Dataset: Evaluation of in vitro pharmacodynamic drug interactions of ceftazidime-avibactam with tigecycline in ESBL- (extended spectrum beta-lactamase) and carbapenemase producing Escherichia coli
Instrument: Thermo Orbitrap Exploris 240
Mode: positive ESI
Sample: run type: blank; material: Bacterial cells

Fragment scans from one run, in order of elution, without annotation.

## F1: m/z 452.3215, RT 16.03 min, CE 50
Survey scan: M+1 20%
[56.766, 0.275]
[88.314, 0.277]
[125.889, 0.277]
[155.072, 0.340]
[228.414, 1.000]

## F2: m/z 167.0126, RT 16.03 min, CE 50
[104.058, 0.337]
[105.044, 0.298]
[121.084, 1.000]
[139.123, 0.479]

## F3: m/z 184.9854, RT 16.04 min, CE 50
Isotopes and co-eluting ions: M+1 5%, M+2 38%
[43.404, 1.000]
[48.529, 0.786]
[60.714, 0.877]
[77.682, 0.941]
[91.822, 0.929]
[173.396, 0.998]

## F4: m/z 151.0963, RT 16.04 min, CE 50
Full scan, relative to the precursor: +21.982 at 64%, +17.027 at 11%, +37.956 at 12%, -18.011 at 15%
[42.221, 0.976]
[69.675, 1.000]
[135.702, 0.989]

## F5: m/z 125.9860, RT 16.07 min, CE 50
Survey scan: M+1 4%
[45.684, 0.816]
[52.234, 0.790]
[82.246, 0.739]
[84.960, 1.000]
[104.604, 0.880]

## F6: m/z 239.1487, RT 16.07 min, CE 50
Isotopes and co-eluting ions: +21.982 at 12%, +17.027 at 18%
[81.071, 0.321]
[119.206, 0.330]
[200.749, 0.371]
[204.790, 0.333]
[228.423, 1.000]

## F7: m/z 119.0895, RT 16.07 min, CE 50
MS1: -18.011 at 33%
[40.733, 0.628]
[52.294, 0.792]
[65.783, 0.749]
[69.171, 0.709]
[69.930, 0.654]
[70.271, 0.623]
[75.933, 0.705]
[107.679, 0.783]
[119.090, 1.000]

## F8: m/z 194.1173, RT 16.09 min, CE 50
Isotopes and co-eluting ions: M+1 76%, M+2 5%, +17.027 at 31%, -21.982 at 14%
[91.079, 0.237]
[107.049, 0.474]
[135.045, 1.000]
[181.185, 0.196]
[194.118, 0.278]

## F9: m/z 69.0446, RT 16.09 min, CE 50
[69.045, 1.000]

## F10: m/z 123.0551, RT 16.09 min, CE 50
[47.417, 0.248]
[49.869, 0.240]
[53.737, 0.283]
[69.039, 0.241]
[123.055, 1.000]

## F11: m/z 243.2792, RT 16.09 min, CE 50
[51.178, 0.372]
[54.470, 0.374]
[62.345, 0.347]
[65.131, 0.355]
[66.789, 0.360]
[84.044, 0.382]
[84.081, 1.000]
[98.096, 0.745]
[228.405, 0.597]
[228.429, 0.784]

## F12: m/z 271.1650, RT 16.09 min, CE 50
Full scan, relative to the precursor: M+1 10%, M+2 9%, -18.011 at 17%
[57.631, 0.254]
[70.065, 0.365]
[228.417, 1.000]
